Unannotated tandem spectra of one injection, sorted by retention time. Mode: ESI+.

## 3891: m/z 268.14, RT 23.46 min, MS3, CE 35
# TALL (above 50% of base peak)
212.092
# SHORT (below 15%)
252.232

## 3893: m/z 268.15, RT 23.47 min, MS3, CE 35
# TALL (above 50% of base peak)
212.112
# SHORT (below 15%)
252.043

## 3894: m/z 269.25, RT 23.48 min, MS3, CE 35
# TALL (above 50% of base peak)
212.119 213.155

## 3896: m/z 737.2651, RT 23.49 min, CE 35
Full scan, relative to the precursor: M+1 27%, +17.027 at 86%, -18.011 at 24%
# TALL (above 50% of base peak)
620.742 701.293 728.942
# MEDIUM (15-50%)
495.176 575.121 590.883 617.068 639.205 683.438 718.717
# SHORT (below 15%)
366.994 491.481 648.188 719.478

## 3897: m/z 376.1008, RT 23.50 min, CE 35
# TALL (above 50% of base peak)
136.026
# MEDIUM (15-50%)
364.224
# SHORT (below 15%)
205.180 241.088 358.405 359.263

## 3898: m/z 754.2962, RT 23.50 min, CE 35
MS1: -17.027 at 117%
# TALL (above 50% of base peak)
623.705 727.356
# MEDIUM (15-50%)
363.364 690.554 705.410 708.916 718.710 736.370
# SHORT (below 15%)
435.380 566.032 693.856

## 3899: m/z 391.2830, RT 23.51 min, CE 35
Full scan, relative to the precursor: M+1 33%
# TALL (above 50% of base peak)
148.975 279.932 374.022
# MEDIUM (15-50%)
149.912 333.335 347.299 354.338 356.298
# SHORT (below 15%)
165.818 167.214 216.166 260.165 266.125 286.285 292.310 293.239 344.299 348.240 350.327 375.960 381.768 383.237

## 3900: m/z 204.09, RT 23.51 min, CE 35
# TALL (above 50% of base peak)
168.002 186.013
# MEDIUM (15-50%)
113.914 125.954 138.048 143.974 145.104 156.002 162.931 186.992
# SHORT (below 15%)
95.952 127.025 150.165 157.994 180.803

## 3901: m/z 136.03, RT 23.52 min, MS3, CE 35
# TALL (above 50% of base peak)
66.174

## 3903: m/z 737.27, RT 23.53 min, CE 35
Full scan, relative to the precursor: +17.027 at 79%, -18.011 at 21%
# TALL (above 50% of base peak)
683.519 719.272
# MEDIUM (15-50%)
418.249 591.053

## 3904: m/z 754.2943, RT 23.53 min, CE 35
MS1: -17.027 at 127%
# TALL (above 50% of base peak)
516.280 743.641 746.785

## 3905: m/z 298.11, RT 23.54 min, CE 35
# TALL (above 50% of base peak)
166.092
# MEDIUM (15-50%)
249.157
# SHORT (below 15%)
245.993 269.985 289.168

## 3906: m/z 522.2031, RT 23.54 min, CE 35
# TALL (above 50% of base peak)
486.994 504.106
# MEDIUM (15-50%)
413.997 495.154
# SHORT (below 15%)
325.234 407.800

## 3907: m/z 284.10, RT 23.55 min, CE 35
# TALL (above 50% of base peak)
152.018
# MEDIUM (15-50%)
249.027 266.085 266.779

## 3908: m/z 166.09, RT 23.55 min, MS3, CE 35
# TALL (above 50% of base peak)
149.017

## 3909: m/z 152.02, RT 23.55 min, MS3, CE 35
# TALL (above 50% of base peak)
135.094
# MEDIUM (15-50%)
108.886

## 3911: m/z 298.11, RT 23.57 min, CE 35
# TALL (above 50% of base peak)
166.024
# SHORT (below 15%)
249.103 280.075

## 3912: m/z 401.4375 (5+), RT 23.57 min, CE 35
# TALL (above 50% of base peak)
484.196
# MEDIUM (15-50%)
459.581 469.958 479.871 1999.637
# SHORT (below 15%)
345.011 441.350 464.740 465.521 469.181 564.205 1930.711 1975.514 1985.849 1991.604 1998.939

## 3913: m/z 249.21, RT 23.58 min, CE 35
# TALL (above 50% of base peak)
173.046 231.047
# MEDIUM (15-50%)
114.913 149.051
# SHORT (below 15%)
101.066 116.849 135.115 150.035 174.813 193.183 203.030 237.784 242.974

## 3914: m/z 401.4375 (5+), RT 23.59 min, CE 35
# TALL (above 50% of base peak)
484.089 1966.214 1999.148
# MEDIUM (15-50%)
1982.170 1998.409
# SHORT (below 15%)
344.976 423.668 459.496 465.439 469.134 469.960 475.425 479.757 1833.418 1872.838 1895.202 1950.156 1973.386 1976.609 1980.826 1989.745 1994.731

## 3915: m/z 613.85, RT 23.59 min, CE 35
# TALL (above 50% of base peak)
497.501 579.538 589.085 594.872
# MEDIUM (15-50%)
522.240 592.492 597.618

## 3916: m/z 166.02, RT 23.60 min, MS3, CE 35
# TALL (above 50% of base peak)
148.981
# SHORT (below 15%)
135.022

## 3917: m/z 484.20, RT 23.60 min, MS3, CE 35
# TALL (above 50% of base peak)
459.701
# MEDIUM (15-50%)
451.492 469.909 471.184 475.358
# SHORT (below 15%)
415.443 421.464 423.715 425.074 440.521 441.189 447.263 454.012 456.567 460.827 461.688

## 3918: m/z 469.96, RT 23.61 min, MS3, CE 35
# TALL (above 50% of base peak)
454.513 459.512
# MEDIUM (15-50%)
419.309 422.175 433.192 441.186 444.244 450.390 458.556 461.405
# SHORT (below 15%)
157.838 379.847 410.077 415.935 436.064 437.426 460.472

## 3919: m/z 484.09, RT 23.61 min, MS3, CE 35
# TALL (above 50% of base peak)
459.513
# MEDIUM (15-50%)
415.726 427.926 436.698 441.603 447.648 451.370 453.718 460.129 470.566 471.253 475.258 476.032
# SHORT (below 15%)
372.875 421.970 455.860 461.173 464.988 465.733 466.401 468.368

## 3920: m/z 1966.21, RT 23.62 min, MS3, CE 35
# TALL (above 50% of base peak)
1914.384 1944.685 1950.625
# MEDIUM (15-50%)
1886.340 1903.293 1909.509 1916.591 1927.036 1934.428 1947.284 1961.865
# SHORT (below 15%)
828.553 1840.401 1857.630 1863.732 1867.122 1896.742 1898.788 1920.419 1930.594 1937.975 1958.494

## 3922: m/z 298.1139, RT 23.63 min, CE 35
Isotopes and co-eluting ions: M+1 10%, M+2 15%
# TALL (above 50% of base peak)
165.993
# SHORT (below 15%)
248.998

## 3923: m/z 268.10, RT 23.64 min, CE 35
# TALL (above 50% of base peak)
135.970

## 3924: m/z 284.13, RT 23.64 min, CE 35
# TALL (above 50% of base peak)
152.058
# MEDIUM (15-50%)
249.031 267.085
# SHORT (below 15%)
238.903 265.255

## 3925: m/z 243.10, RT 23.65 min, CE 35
# TALL (above 50% of base peak)
127.068 207.148 225.099
# MEDIUM (15-50%)
98.867 197.102
# SHORT (below 15%)
117.130 127.972 152.903 183.054 198.834 200.972 202.034 226.102 228.142

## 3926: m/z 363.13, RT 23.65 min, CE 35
# TALL (above 50% of base peak)
263.071 289.129 345.154
# MEDIUM (15-50%)
201.139 215.133
# SHORT (below 15%)
170.971 230.168 245.018 246.228 261.005 263.865 272.981 275.119 280.974 287.906 320.350 330.314 341.825 346.119 348.396 349.409 354.923

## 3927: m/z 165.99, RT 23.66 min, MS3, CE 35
# TALL (above 50% of base peak)
148.967
# SHORT (below 15%)
109.078 165.993

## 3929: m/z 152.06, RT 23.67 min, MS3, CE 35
# TALL (above 50% of base peak)
135.138

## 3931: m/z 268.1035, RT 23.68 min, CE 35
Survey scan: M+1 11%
# TALL (above 50% of base peak)
135.914

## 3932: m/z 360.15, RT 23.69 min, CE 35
# TALL (above 50% of base peak)
135.994 324.935
# MEDIUM (15-50%)
341.987
# SHORT (below 15%)
342.940

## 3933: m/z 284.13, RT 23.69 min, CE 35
# TALL (above 50% of base peak)
151.957
# MEDIUM (15-50%)
249.028 266.282 267.043
# SHORT (below 15%)
265.256

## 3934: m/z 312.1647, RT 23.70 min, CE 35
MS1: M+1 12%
# TALL (above 50% of base peak)
180.094 249.030

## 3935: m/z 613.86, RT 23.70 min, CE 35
# TALL (above 50% of base peak)
523.920 528.481 578.040 602.626
# MEDIUM (15-50%)
234.930 387.137 450.387 455.410 467.089 522.643 563.337 576.834 595.453 596.708
# SHORT (below 15%)
236.792 261.163 296.881 307.162 396.851 433.804 479.535 483.811

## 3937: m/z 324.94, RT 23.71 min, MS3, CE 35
# TALL (above 50% of base peak)
288.856
# MEDIUM (15-50%)
96.914 108.979 241.038 270.802 286.621

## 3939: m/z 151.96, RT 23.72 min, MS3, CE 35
# TALL (above 50% of base peak)
128.086

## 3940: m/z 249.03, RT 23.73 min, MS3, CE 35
# TALL (above 50% of base peak)
149.037
# MEDIUM (15-50%)
230.881

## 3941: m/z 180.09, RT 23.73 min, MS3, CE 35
# TALL (above 50% of base peak)
137.097
# MEDIUM (15-50%)
134.956

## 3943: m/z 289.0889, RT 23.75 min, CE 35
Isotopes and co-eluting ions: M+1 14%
# TALL (above 50% of base peak)
188.999 271.144
# SHORT (below 15%)
127.050 224.976 272.046 277.843

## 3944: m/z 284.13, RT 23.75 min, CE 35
# TALL (above 50% of base peak)
152.052 266.877
# MEDIUM (15-50%)
249.061 266.135
# SHORT (below 15%)
265.228

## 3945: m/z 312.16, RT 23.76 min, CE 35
# TALL (above 50% of base peak)
180.178 249.190
# SHORT (below 15%)
213.200 215.242 294.191 296.871

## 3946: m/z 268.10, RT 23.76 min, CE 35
# TALL (above 50% of base peak)
136.040
# SHORT (below 15%)
250.106

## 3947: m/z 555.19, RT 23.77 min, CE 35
# TALL (above 50% of base peak)
289.130 543.894
# MEDIUM (15-50%)
429.126 481.344 495.980 498.916 509.956 518.718 522.936 535.269 536.645 540.264 541.238
# SHORT (below 15%)
333.256 338.171 374.979 392.358 427.232 435.211 437.320 439.273 544.708

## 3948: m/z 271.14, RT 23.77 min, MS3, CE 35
# TALL (above 50% of base peak)
206.059 241.086 253.074
# MEDIUM (15-50%)
195.168 229.264 235.179

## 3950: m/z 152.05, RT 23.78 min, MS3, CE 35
# TALL (above 50% of base peak)
135.056

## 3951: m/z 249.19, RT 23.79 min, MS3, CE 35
# TALL (above 50% of base peak)
149.002 231.044
# SHORT (below 15%)
130.777

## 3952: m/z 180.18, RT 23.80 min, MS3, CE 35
# TALL (above 50% of base peak)
137.088

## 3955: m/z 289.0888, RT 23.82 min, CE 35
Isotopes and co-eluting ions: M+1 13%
# TALL (above 50% of base peak)
189.115 271.170
# SHORT (below 15%)
170.933 272.342 280.146

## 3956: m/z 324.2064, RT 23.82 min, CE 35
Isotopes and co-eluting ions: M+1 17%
# TALL (above 50% of base peak)
268.147

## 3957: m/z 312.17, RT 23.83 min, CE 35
# TALL (above 50% of base peak)
180.077 249.110
# SHORT (below 15%)
266.868 289.104 294.218

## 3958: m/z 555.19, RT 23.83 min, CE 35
# TALL (above 50% of base peak)
289.196 423.685 501.808 528.971 536.501
# MEDIUM (15-50%)
213.154 408.731 454.016 455.039 464.975 473.703 478.423 520.615
# SHORT (below 15%)
475.161 480.279

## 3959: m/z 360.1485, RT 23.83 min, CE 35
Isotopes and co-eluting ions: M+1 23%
# TALL (above 50% of base peak)
324.919
# MEDIUM (15-50%)
135.915 342.017
# SHORT (below 15%)
342.993 351.106

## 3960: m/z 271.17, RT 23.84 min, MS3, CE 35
# TALL (above 50% of base peak)
127.076 212.924 214.847 254.049
# MEDIUM (15-50%)
90.804 137.232 140.973 187.121 193.235 195.262 225.402 227.137 243.142

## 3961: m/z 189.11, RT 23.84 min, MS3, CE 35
# TALL (above 50% of base peak)
168.566

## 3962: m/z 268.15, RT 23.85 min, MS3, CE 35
# TALL (above 50% of base peak)
212.056
# SHORT (below 15%)
252.110

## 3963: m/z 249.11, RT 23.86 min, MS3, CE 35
# TALL (above 50% of base peak)
149.006 231.114
# SHORT (below 15%)
130.896

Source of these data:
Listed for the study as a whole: food metagenome, blank sample
Acquired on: LTQ-FT (Thermo Fisher Scientific)
Sample: food: Bread; organism: food metagenome
Dataset: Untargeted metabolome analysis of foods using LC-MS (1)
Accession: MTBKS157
